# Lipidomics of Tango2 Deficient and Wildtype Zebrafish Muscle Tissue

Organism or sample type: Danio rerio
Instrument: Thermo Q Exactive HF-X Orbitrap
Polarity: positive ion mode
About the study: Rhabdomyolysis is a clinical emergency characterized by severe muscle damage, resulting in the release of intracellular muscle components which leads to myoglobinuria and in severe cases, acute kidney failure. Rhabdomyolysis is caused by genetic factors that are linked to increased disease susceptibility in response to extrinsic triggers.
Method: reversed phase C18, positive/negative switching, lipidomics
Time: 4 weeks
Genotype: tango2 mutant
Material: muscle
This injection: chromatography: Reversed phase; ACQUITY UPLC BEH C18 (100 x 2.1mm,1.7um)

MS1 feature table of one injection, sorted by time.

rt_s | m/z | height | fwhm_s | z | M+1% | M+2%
820 | 241.1952 | 8.9e6 | 7 | - | - | -
820 | 1730.4231 | 7.8e6 | 8 | 1 | 68 | -
820 | 259.2059 | 7.0e6 | 12 | - | - | -
820 | 1716.4166 | 6.3e6 | 15 | - | - | -
820 | 934.8794 | 4.9e6 | 5 | - | - | -
820 | 1426.3929 | 4.1e6 | 188 | - | - | -
820 | 611.4681 | 3.7e6 | 16 | - | - | -
821 | 932.7418 | 2.0e7 | 5 | - | - | -
821 | 954.7537 | 1.8e7 | 15 | 1 | 77 | -
821 | 550.4918 | 9.9e6 | 8 | - | - | -
821 | 788.8950 | 5.3e6 | 5 | - | - | -
821 | 1523.9984 | 4.0e6 | 13 | - | - | -
823 | 643.4720 | 1.4e7 | 7 | 1 | 40 | -
823 | 872.7673 | 1.1e7 | 4 | - | - | -
823 | 764.6782 | 7.9e6 | 7 | - | - | -
823 | 1250.1374 | 4.7e6 | 7 | - | - | -
823 | 493.4259 | 4.7e6 | 9 | - | - | -
823 | 618.5183 | 4.6e6 | 29 | - | - | -
823 | 1515.0102 | 3.7e6 | 12 | 1 | 81 | -
824 | 885.6952 | 5.1e7 | 11 | 1 | 62 | -
824 | 581.4569 | 5.0e7 | 7 | 1 | 43 | -
824 | 914.7621 | 2.0e7 | 9 | - | - | -
824 | 901.6704 | 1.4e7 | 8 | 1 | 77 | -
824 | 1056.8361 | 1.1e7 | 5 | - | - | -
824 | 1030.8237 | 9.7e6 | 5 | - | - | -
824 | 610.4918 | 4.6e6 | 28 | - | - | -
824 | 635.5030 | 4.0e6 | 7 | - | - | -
824 | 279.0935 | 3.8e6 | 144 | - | - | -
825 | 994.7865 | 4.9e7 | 7 | 1 | 77 | -
825 | 1498.9826 | 8.6e6 | 19 | - | - | -
825 | 936.7615 | 8.4e6 | 9 | 1 | 70 | -
825 | 1203.3366 | 8.0e6 | 7 | 1 | 107 | 77
825 | 1473.9767 | 7.7e6 | 19 | 1 | 80 | -
825 | 1202.3343 | 5.9e6 | 16 | - | - | -
825 | 675.5357 | 4.4e6 | 8 | - | - | -
827 | 1068.3510 | 5.4e7 | 5 | 1 | 94 | 100
827 | 799.6815 | 4.1e7 | 9 | 1 | 58 | 21
827 | 1000.8011 | 3.2e7 | 11 | 1 | 66 | 21
827 | 517.4256 | 3.0e7 | 8 | 1 | 44 | -
827 | 660.6659 | 2.4e7 | 5 | 1 | 40 | -
827 | 821.6637 | 2.3e7 | 9 | 1 | 58 | -
827 | 495.4413 | 1.8e7 | 7 | 1 | 36 | -
827 | 611.5039 | 1.7e7 | 11 | 1 | 53 | -
827 | 974.7827 | 1.5e7 | 7 | 1 | 48 | -
827 | 980.7710 | 1.1e7 | 9 | 1 | 68 | -
827 | 773.6660 | 9.8e6 | 9 | 1 | 62 | -
827 | 838.6436 | 4.8e6 | 8 | - | - | -
827 | 967.8785 | 4.1e6 | 11 | - | - | -
827 | 1500.4131 | 3.2e6 | 8 | - | - | -
828 | 939.6854 | 3.0e7 | 7 | 1 | 71 | 24
828 | 627.5350 | 1.1e7 | 8 | 1 | 54 | -
828 | 915.7656 | 1.0e7 | 8 | - | - | -
828 | 959.7804 | 9.6e6 | 9 | 1 | 85 | -
828 | 953.7605 | 9.1e6 | 8 | - | - | -
828 | 961.8163 | 8.2e6 | 5 | - | - | -
828 | 285.2217 | 6.7e6 | 8 | - | - | -
828 | 898.7500 | 6.2e6 | 5 | 1 | 43 | -
829 | 847.6798 | 4.3e7 | 9 | 1 | 56 | -
829 | 565.4259 | 1.5e7 | 7 | 1 | 44 | -
829 | 807.6854 | 1.1e7 | 7 | 1 | 46 | -
829 | 555.4414 | 9.9e6 | 13 | - | - | -
829 | 863.6551 | 9.8e6 | 8 | 1 | 55 | -
829 | 951.7424 | 9.3e6 | 7 | 1 | 68 | -
829 | 911.7113 | 8.6e6 | 25 | 1 | 74 | -
829 | 537.4880 | 8.2e6 | 5 | - | - | -
829 | 973.7254 | 5.9e6 | 5 | - | - | -
831 | 543.4412 | 5.9e7 | 11 | 1 | 35 | -
831 | 889.6693 | 2.3e7 | 17 | 1 | 68 | -
831 | 1020.8048 | 2.2e7 | 9 | 1 | 77 | 23
831 | 1449.9787 | 1.7e7 | 11 | 1 | 96 | -
831 | 846.7377 | 1.0e7 | 8 | - | - | -
831 | 778.6914 | 8.4e6 | 12 | 1 | 60 | -
831 | 1475.9896 | 6.6e6 | 12 | - | - | -
831 | 958.7754 | 5.1e6 | 13 | - | - | -
831 | 1467.0070 | 4.9e6 | 17 | 1 | 77 | -
831 | 604.5361 | 4.8e6 | 7 | - | - | -
831 | 834.6013 | 4.4e6 | 8 | - | - | -
833 | 915.6854 | 3.9e7 | 20 | 1 | 53 | -
833 | 884.7401 | 1.7e7 | 7 | - | - | -
833 | 509.4570 | 1.4e7 | 11 | 1 | 35 | -
833 | 951.7850 | 1.1e7 | 19 | - | - | -
833 | 1719.4471 | 6.6e6 | 8 | - | - | -
835 | 859.7168 | 4.4e7 | 8 | 1 | 52 | 19
835 | 218.8306 | 2.2e7 | 12 | - | - | -
835 | 1745.4611 | 1.0e7 | 12 | 1 | 132 | 68
835 | 1771.4738 | 9.2e6 | 8 | 1 | 164 | -
835 | 767.6191 | 8.1e6 | 8 | - | - | -
835 | 787.6806 | 7.6e6 | 11 | - | - | -
835 | 807.6511 | 7.1e6 | 7 | - | - | -
835 | 243.2109 | 7.1e6 | 15 | - | - | -
835 | 795.6486 | 7.0e6 | 19 | - | - | -
835 | 755.6185 | 6.1e6 | 11 | - | - | -
835 | 262.2248 | 4.6e6 | 39 | - | - | -
835 | 809.6617 | 4.3e6 | 17 | - | - | -
836 | 833.6988 | 2.5e7 | 8 | 1 | 80 | -
836 | 613.4832 | 9.7e6 | 9 | - | - | -
836 | 781.6340 | 6.8e6 | 11 | - | - | -
836 | 521.4366 | 6.4e6 | 11 | - | - | -
837 | 1720.4528 | 6.9e6 | 15 | - | - | -
837 | 1735.4572 | 5.9e6 | 16 | - | - | -
837 | 919.8075 | 3.6e6 | 12 | - | - | -
839 | 927.7422 | 3.8e7 | 15 | - | - | -
839 | 645.4886 | 2.8e7 | 8 | 1 | 56 | -
839 | 956.7735 | 1.9e7 | 12 | 1 | 64 | -
839 | 950.7312 | 7.5e6 | 20 | - | - | -
839 | 1499.9945 | 6.6e6 | 35 | 1 | 92 | -
840 | 924.7702 | 3.0e7 | 9 | 1 | 54 | -
840 | 531.4408 | 1.8e7 | 16 | 1 | 31 | -
840 | 951.7414 | 1.1e7 | 12 | - | - | -
840 | 953.7582 | 1.0e7 | 13 | - | - | -
840 | 873.7441 | 5.0e6 | 19 | - | - | -
840 | 282.2794 | 4.2e6 | 16 | - | - | -
841 | 1142.3677 | 3.9e7 | 5 | 1 | 111 | 104
841 | 928.7781 | 2.4e7 | 5 | - | - | -
841 | 760.5859 | 2.0e7 | 8 | 1 | 38 | -
841 | 567.4414 | 1.9e7 | 7 | 1 | 34 | -
841 | 806.5720 | 9.4e6 | 5 | - | - | -
841 | 899.7568 | 6.8e6 | 9 | - | - | -
841 | 734.5686 | 5.8e6 | 11 | - | - | -
841 | 241.1952 | 5.6e6 | 8 | - | - | -
841 | 1277.3564 | 5.1e6 | 11 | 1 | 90 | 83
843 | 1475.9949 | 9.1e6 | 13 | 1 | 71 | -
843 | 671.5042 | 8.6e6 | 12 | 1 | 38 | -
843 | 758.5704 | 6.4e6 | 11 | - | - | -
843 | 337.2740 | 6.2e6 | 35 | - | - | -
843 | 912.7139 | 5.5e6 | 8 | - | - | -
843 | 1057.2964 | 5.1e6 | 11 | - | - | -
843 | 664.4585 | 5.0e6 | 11 | - | - | -
843 | 1204.3363 | 3.7e6 | 11 | - | - | -
843 | 975.7430 | 3.7e6 | 9 | - | - | -
844 | 861.6943 | 5.2e7 | 8 | 1 | 57 | -
844 | 903.6873 | 1.8e7 | 8 | 1 | 59 | 34
844 | 835.6789 | 1.8e7 | 12 | 1 | 53 | -
844 | 938.7788 | 1.0e7 | 11 | 1 | 88 | -
844 | 848.7225 | 7.8e6 | 5 | - | - | -
844 | 952.7455 | 7.2e6 | 11 | - | - | -
844 | 1696.4430 | 5.7e6 | 7 | - | - | -
844 | 1250.1405 | 5.5e6 | 7 | 1 | 89 | -
844 | 681.6514 | 5.4e6 | 9 | - | - | -
844 | 1760.4697 | 4.6e6 | 13 | - | - | -
844 | 822.7055 | 4.6e6 | 7 | - | - | -
844 | 287.2371 | 4.0e6 | 8 | - | - | -
844 | 675.5346 | 3.6e6 | 7 | - | - | -
845 | 535.4726 | 5.7e7 | 19 | 1 | 35 | -
845 | 813.6983 | 4.1e7 | 12 | - | - | -
845 | 833.7370 | 2.0e7 | 12 | - | - | -
845 | 766.6924 | 1.8e7 | 8 | 1 | 48 | -
845 | 1022.8178 | 1.6e7 | 8 | 1 | 50 | -
845 | 915.7429 | 1.6e7 | 9 | - | - | -
845 | 637.5194 | 1.2e7 | 9 | 1 | 49 | -
845 | 912.7658 | 1.1e7 | 11 | 1 | 69 | -
845 | 652.5390 | 9.5e6 | 9 | - | - | -
845 | 1502.0081 | 5.8e6 | 12 | - | - | -
845 | 937.7260 | 5.7e6 | 5 | - | - | -
845 | 493.4259 | 5.3e6 | 7 | - | - | -
847 | 891.7435 | 4.7e7 | 12 | - | - | -
847 | 996.8021 | 4.1e7 | 8 | 1 | 61 | -
847 | 613.5192 | 4.0e7 | 12 | 1 | 46 | 15
847 | 521.4568 | 3.8e7 | 8 | 1 | 31 | -
847 | 604.5389 | 3.4e7 | 8 | - | - | -
847 | 949.7776 | 3.3e7 | 5 | 1 | 59 | -
847 | 982.7875 | 2.5e7 | 8 | 1 | 66 | -
847 | 941.7017 | 1.5e7 | 11 | 1 | 66 | -
847 | 495.4411 | 1.2e7 | 5 | - | - | -
847 | 609.4890 | 1.2e7 | 8 | 1 | 47 | -
847 | 913.7246 | 1.1e7 | 11 | 1 | 45 | -
847 | 1473.9814 | 5.6e6 | 13 | 1 | 88 | -
847 | 977.8030 | 5.5e6 | 5 | - | - | -
847 | 797.6654 | 4.0e6 | 5 | - | - | -
847 | 962.8150 | 3.8e6 | 8 | - | - | -
847 | 685.6251 | 3.7e6 | 8 | - | - | -
848 | 958.7872 | 2.6e7 | 9 | 1 | 76 | -
848 | 551.5034 | 2.3e7 | 4 | 1 | 48 | -
848 | 519.4411 | 2.1e7 | 7 | 1 | 37 | -
848 | 1451.9955 | 1.7e7 | 11 | 1 | 89 | 43
848 | 823.6781 | 1.7e7 | 11 | - | - | -
848 | 1722.4640 | 6.0e6 | 7 | - | - | -
848 | 1748.4702 | 4.5e6 | 8 | - | - | -
849 | 1469.0227 | 7.5e6 | 9 | 1 | 77 | -
849 | 1478.0098 | 7.4e6 | 28 | 1 | 78 | -
851 | 891.6865 | 2.7e7 | 11 | 1 | 61 | -
851 | 809.7035 | 1.5e7 | 8 | 1 | 61 | -
851 | 955.7742 | 8.3e6 | 17 | - | - | -
851 | 975.8087 | 5.7e6 | 8 | - | - | -
852 | 801.6982 | 3.6e7 | 11 | 1 | 66 | 23
852 | 865.6710 | 1.5e7 | 7 | 1 | 68 | -
852 | 1697.4655 | 1.3e7 | 8 | 1 | 139 | 75
852 | 780.7083 | 1.2e7 | 20 | 1 | 60 | -
852 | 824.6837 | 9.7e6 | 13 | - | - | -
852 | 1673.4553 | 7.7e6 | 15 | - | - | -
852 | 311.2582 | 5.2e6 | 8 | - | - | -
852 | 279.0936 | 4.2e6 | 16 | - | - | -
853 | 218.8341 | 2.4e7 | 23 | - | - | -
853 | 317.2476 | 1.1e7 | 15 | - | - | -
853 | 243.2109 | 7.9e6 | 5 | - | - | -
855 | 861.7314 | 3.3e7 | 4 | 1 | 59 | -
855 | 835.7161 | 2.6e7 | 12 | 1 | 68 | -
855 | 917.6997 | 2.2e7 | 19 | 1 | 69 | -
855 | 1723.4749 | 1.7e7 | 9 | 1 | 99 | 90
855 | 937.7989 | 1.4e7 | 8 | - | - | -
855 | 1749.4899 | 1.2e7 | 13 | 1 | 122 | -
855 | 893.6921 | 6.6e6 | 12 | - | - | -
855 | 1351.3732 | 4.8e6 | 13 | - | - | -
856 | 929.7580 | 3.9e7 | 9 | - | - | -
856 | 1217.3897 | 3.1e7 | 5 | 1 | 94 | 77
856 | 911.7819 | 2.2e7 | 16 | - | - | -
856 | 1216.3886 | 2.2e7 | 5 | - | - | -
856 | 1775.5070 | 8.7e6 | 9 | 1 | 102 | -
856 | 783.6502 | 4.9e6 | 9 | - | - | -
858 | 647.5043 | 3.3e7 | 8 | 1 | 46 | -
858 | 523.4517 | 4.7e6 | 9 | - | - | -
858 | 263.2370 | 4.4e6 | 12 | - | - | -
859 | 806.7242 | 5.6e7 | 16 | 1 | 56 | -
859 | 1711.4740 | 7.1e6 | 8 | 1 | 130 | 109
859 | 1686.4653 | 6.8e6 | 12 | - | - | -
859 | 1674.4623 | 5.9e6 | 7 | - | - | -
859 | 1475.9944 | 5.6e6 | 15 | - | - | -
859 | 507.4416 | 3.5e6 | 27 | - | - | -
860 | 973.8058 | 4.7e7 | 15 | - | - | -
860 | 837.6941 | 2.7e7 | 11 | 1 | 66 | -
860 | 569.4565 | 1.5e7 | 13 | - | - | -
860 | 823.7182 | 1.3e7 | 9 | - | - | -
860 | 570.4606 | 1.0e7 | 7 | - | - | -
860 | 927.7871 | 8.4e6 | 20 | - | - | -
860 | 1648.4514 | 4.0e6 | 11 | - | - | -
862 | 936.7731 | 4.6e7 | 5 | - | - | -
862 | 1738.4941 | 1.4e7 | 9 | 1 | 51 | -
862 | 953.8020 | 1.2e7 | 13 | - | - | -
862 | 609.4891 | 1.0e7 | 9 | - | - | -
862 | 1700.4765 | 9.0e6 | 12 | - | - | -
862 | 797.7013 | 6.3e6 | 7 | - | - | -
862 | 1737.4924 | 5.9e6 | 12 | - | - | -
863 | 849.7367 | 9.8e6 | 5 | 1 | 63 | -
863 | 645.4889 | 7.3e6 | 7 | - | - | -
863 | 259.2060 | 5.3e6 | 8 | - | - | -
863 | 241.1953 | 4.8e6 | 7 | - | - | -
863 | 666.6027 | 4.7e6 | 11 | - | - | -
863 | 334.1275 | 4.6e6 | 9 | - | - | -
864 | 996.8029 | 3.4e7 | 7 | 1 | 74 | -
864 | 533.4572 | 1.8e7 | 15 | - | - | -
864 | 1725.4899 | 7.7e6 | 9 | 1 | 92 | -
864 | 1764.5099 | 5.8e6 | 11 | - | - | -
864 | 1128.3163 | 5.6e6 | 36 | - | - | -
864 | 1480.0233 | 5.1e6 | 9 | - | - | -
864 | 1131.3179 | 5.0e6 | 8 | - | - | -
864 | 900.7167 | 4.1e6 | 8 | - | - | -
864 | 1203.3362 | 3.2e6 | 11 | - | - | -
866 | 863.7103 | 5.5e7 | 13 | 1 | 67 | -
866 | 931.7751 | 3.2e7 | 12 | - | - | -
866 | 649.5196 | 2.6e7 | 8 | - | - | -
866 | 651.5347 | 1.9e7 | 12 | 1 | 44 | -
866 | 917.7576 | 1.8e7 | 9 | - | - | -
866 | 879.6867 | 1.7e7 | 5 | 1 | 57 | -
866 | 957.7922 | 1.1e7 | 9 | - | - | -
866 | 1129.3189 | 6.6e6 | 34 | - | - | -
866 | 953.7563 | 6.5e6 | 15 | 1 | 71 | -
866 | 675.5352 | 6.1e6 | 5 | - | - | -
866 | 939.7418 | 5.5e6 | 5 | - | - | -
866 | 679.5661 | 5.4e6 | 5 | - | - | -
866 | 940.7447 | 5.2e6 | 7 | - | - | -
866 | 702.6226 | 4.3e6 | 8 | - | - | -
867 | 893.7587 | 4.0e7 | 9 | - | - | -
867 | 998.8173 | 3.9e7 | 9 | 1 | 63 | -
867 | 615.5348 | 3.0e7 | 11 | 1 | 47 | -
867 | 960.8030 | 2.8e7 | 9 | 1 | 64 | -
867 | 611.5038 | 2.7e7 | 8 | 1 | 51 | -
867 | 1024.8339 | 2.1e7 | 8 | 1 | 72 | 44
867 | 905.7011 | 1.4e7 | 9 | 1 | 77 | -
867 | 941.7986 | 1.3e7 | 7 | - | - | -
867 | 916.7440 | 1.2e7 | 7 | - | - | -
867 | 966.8101 | 1.1e7 | 8 | 1 | 86 | -
867 | 915.7413 | 1.1e7 | 9 | - | - | -
867 | 653.5502 | 9.0e6 | 11 | 1 | 48 | -
867 | 914.7821 | 8.7e6 | 12 | 1 | 49 | -
867 | 637.5189 | 6.2e6 | 13 | - | - | -
867 | 664.4584 | 4.4e6 | 11 | - | - | -
867 | 981.7873 | 4.4e6 | 5 | - | - | -
867 | 914.7299 | 4.1e6 | 9 | - | - | -
867 | 888.7116 | 4.0e6 | 8 | - | - | -
867 | 279.0933 | 3.1e6 | 8 | - | - | -
868 | 927.7416 | 4.6e7 | 8 | 1 | 66 | -
868 | 1291.4092 | 3.7e7 | 5 | 1 | 94 | 80
868 | 613.5195 | 3.3e7 | 12 | 1 | 45 | -
868 | 1290.4081 | 2.7e7 | 5 | - | - | -
868 | 926.7879 | 1.9e7 | 16 | - | - | -
868 | 495.4412 | 1.9e7 | 7 | 1 | 49 | -
868 | 940.7957 | 1.3e7 | 9 | - | - | -
868 | 1454.0107 | 1.2e7 | 11 | 1 | 102 | 45
868 | 944.7202 | 6.6e6 | 13 | - | - | -
868 | 761.5886 | 5.6e6 | 15 | - | - | -
868 | 327.2896 | 4.7e6 | 7 | - | - | -
868 | 685.6240 | 4.4e6 | 11 | - | - | -
868 | 942.7569 | 4.4e6 | 13 | - | - | -
868 | 635.5042 | 3.8e6 | 7 | - | - | -
868 | 1471.0389 | 3.8e6 | 7 | - | - | -
870 | 768.7077 | 2.3e7 | 5 | 1 | 46 | -
870 | 825.6948 | 1.6e7 | 8 | 1 | 57 | -
870 | 313.2737 | 1.1e7 | 58 | - | - | -
870 | 566.5223 | 9.1e6 | 7 | - | - | -
870 | 1752.5063 | 6.2e6 | 9 | - | - | -
870 | 1714.4907 | 6.1e6 | 11 | - | - | -
870 | 1740.5030 | 5.4e6 | 13 | - | - | -
870 | 895.7049 | 4.6e6 | 15 | - | - | -
870 | 1687.4682 | 4.1e6 | 13 | - | - | -
870 | 668.6173 | 3.9e6 | 9 | - | - | -
870 | 226.1358 | 3.1e6 | 7 | - | - | -
871 | 851.7100 | 5.2e7 | 8 | 1 | 61 | -
871 | 850.7686 | 1.5e7 | 16 | - | - | -
871 | 867.6858 | 1.2e7 | 8 | 1 | 50 | -
871 | 1650.4593 | 6.1e6 | 5 | - | - | -
871 | 263.2370 | 5.9e6 | 20 | - | - | -
872 | 878.7297 | 5.0e7 | 17 | - | - | -
872 | 806.5708 | 7.7e6 | 9 | - | - | -
872 | 1675.4697 | 6.4e6 | 15 | 1 | 126 | -
874 | 863.7490 | 3.4e7 | 8 | 1 | 63 | -
874 | 919.7163 | 2.4e7 | 13 | 1 | 69 | -
874 | 218.8370 | 2.2e7 | 11 | - | - | -
874 | 893.6996 | 1.8e7 | 15 | 1 | 70 | -
874 | 1779.5423 | 1.5e7 | 5 | 1 | 159 | -
874 | 955.8178 | 8.0e6 | 17 | - | - | -
874 | 243.2109 | 6.8e6 | 20 | - | - | -
875 | 1753.5278 | 3.1e7 | 7 | 1 | 106 | 81
875 | 1727.5077 | 2.4e7 | 11 | 1 | 143 | 78
875 | 525.4668 | 7.9e6 | 8 | - | - | -
876 | 261.2214 | 2.3e7 | 15 | 1 | 20 | -
878 | 837.7312 | 3.7e7 | 11 | 1 | 58 | -
878 | 317.2477 | 1.5e7 | 11 | - | - | -
878 | 811.7162 | 1.2e7 | 13 | - | - | -
878 | 1701.4929 | 1.2e7 | 13 | 1 | 120 | -
878 | 499.4505 | 5.9e6 | 9 | - | - | -
879 | 649.5200 | 3.3e7 | 8 | 1 | 38 | -
879 | 218.8338 | 2.3e7 | 29 | - | - | -
879 | 1690.4924 | 8.3e6 | 16 | - | - | -
880 | 1364.4260 | 1.9e7 | 5 | 1 | 131 | -
880 | 1716.5072 | 1.2e7 | 8 | - | - | -
880 | 929.8029 | 8.9e6 | 15 | - | - | -
882 | 535.4725 | 5.6e7 | 13 | - | - | -
882 | 782.7237 | 1.5e7 | 11 | 1 | 65 | -
882 | 509.4571 | 1.5e7 | 11 | 1 | 38 | -
882 | 647.5036 | 7.6e6 | 9 | - | - | -
882 | 1715.4990 | 6.7e6 | 23 | - | - | -
882 | 817.7285 | 5.7e6 | 9 | - | - | -
882 | 758.5699 | 4.0e6 | 9 | - | - | -
883 | 595.4723 | 2.0e7 | 12 | 1 | 46 | -
883 | 851.7510 | 1.4e7 | 8 | - | - | -
883 | 1730.5234 | 1.3e7 | 16 | - | - | -
883 | 1703.5024 | 1.2e7 | 20 | 1 | 81 | -
883 | 714.6192 | 1.2e7 | 5 | - | - | -
883 | 1741.5240 | 9.0e6 | 8 | 1 | 110 | 81
883 | 1757.5368 | 6.9e6 | 8 | - | - | -
883 | 327.2895 | 5.4e6 | 8 | - | - | -
883 | 1677.4856 | 4.9e6 | 20 | 1 | 108 | -
884 | 369.3518 | 4.8e7 | 8 | 1 | 37 | -
884 | 919.7717 | 2.1e7 | 11 | - | - | -
884 | 881.7019 | 2.0e7 | 7 | 1 | 59 | 27
884 | 837.7664 | 1.9e7 | 13 | - | - | -
884 | 655.5659 | 1.4e7 | 11 | 1 | 54 | -
884 | 916.7986 | 1.1e7 | 7 | 1 | 62 | -
884 | 825.7321 | 1.0e7 | 8 | 1 | 67 | -
884 | 916.7438 | 8.4e6 | 9 | - | - | -
884 | 1768.5387 | 8.3e6 | 9 | - | - | -
884 | 677.5503 | 5.9e6 | 11 | - | - | -
884 | 946.7377 | 4.3e6 | 11 | - | - | -
886 | 651.5352 | 3.2e7 | 12 | 1 | 53 | -
886 | 929.7565 | 2.9e7 | 11 | 1 | 62 | -
886 | 933.7911 | 2.7e7 | 13 | 1 | 85 | 36
886 | 1000.8325 | 2.4e7 | 9 | 1 | 68 | -
886 | 536.4756 | 2.1e7 | 13 | - | - | -
886 | 839.7106 | 1.5e7 | 11 | 1 | 75 | -
886 | 637.5189 | 1.4e7 | 9 | 1 | 52 | -
886 | 941.7577 | 1.1e7 | 5 | 1 | 56 | -
886 | 955.7695 | 9.6e6 | 9 | 1 | 58 | -
886 | 959.8053 | 7.8e6 | 11 | - | - | -
886 | 968.8276 | 7.1e6 | 8 | 1 | 57 | -
886 | 915.7411 | 6.8e6 | 9 | - | - | -
886 | 1454.0094 | 6.6e6 | 12 | - | - | -
886 | 806.5704 | 5.2e6 | 11 | - | - | -
886 | 681.6512 | 3.8e6 | 11 | - | - | -
887 | 895.7730 | 5.1e7 | 8 | - | - | -
887 | 907.7166 | 2.4e7 | 11 | 1 | 64 | 27
887 | 917.7566 | 2.0e7 | 9 | 1 | 89 | -
887 | 942.8087 | 1.6e7 | 8 | 1 | 62 | -
887 | 840.8160 | 1.1e7 | 5 | 1 | 67 | -
887 | 1026.8502 | 9.5e6 | 11 | 1 | 81 | 81
887 | 980.8307 | 7.0e6 | 7 | - | - | -
887 | 679.5657 | 5.4e6 | 11 | - | - | -
887 | 1770.5477 | 5.3e6 | 8 | - | - | -
887 | 664.4586 | 3.9e6 | 9 | - | - | -
887 | 813.6948 | 3.3e6 | 9 | - | - | -
888 | 585.4882 | 4.5e7 | 9 | 1 | 58 | -
888 | 615.5350 | 3.3e7 | 12 | 1 | 57 | -
888 | 962.8178 | 3.2e7 | 12 | 1 | 69 | -
888 | 1718.5221 | 9.9e6 | 13 | - | - | -
888 | 1744.5366 | 6.8e6 | 11 | - | - | -
888 | 945.7823 | 3.9e6 | 11 | - | - | -
888 | 668.6172 | 3.5e6 | 7 | - | - | -
890 | 617.5506 | 4.2e7 | 12 | 1 | 50 | -
890 | 940.8226 | 2.1e7 | 7 | - | - | -
890 | 1691.5017 | 5.9e6 | 13 | 1 | 128 | -
890 | 639.5338 | 5.9e6 | 24 | - | - | -
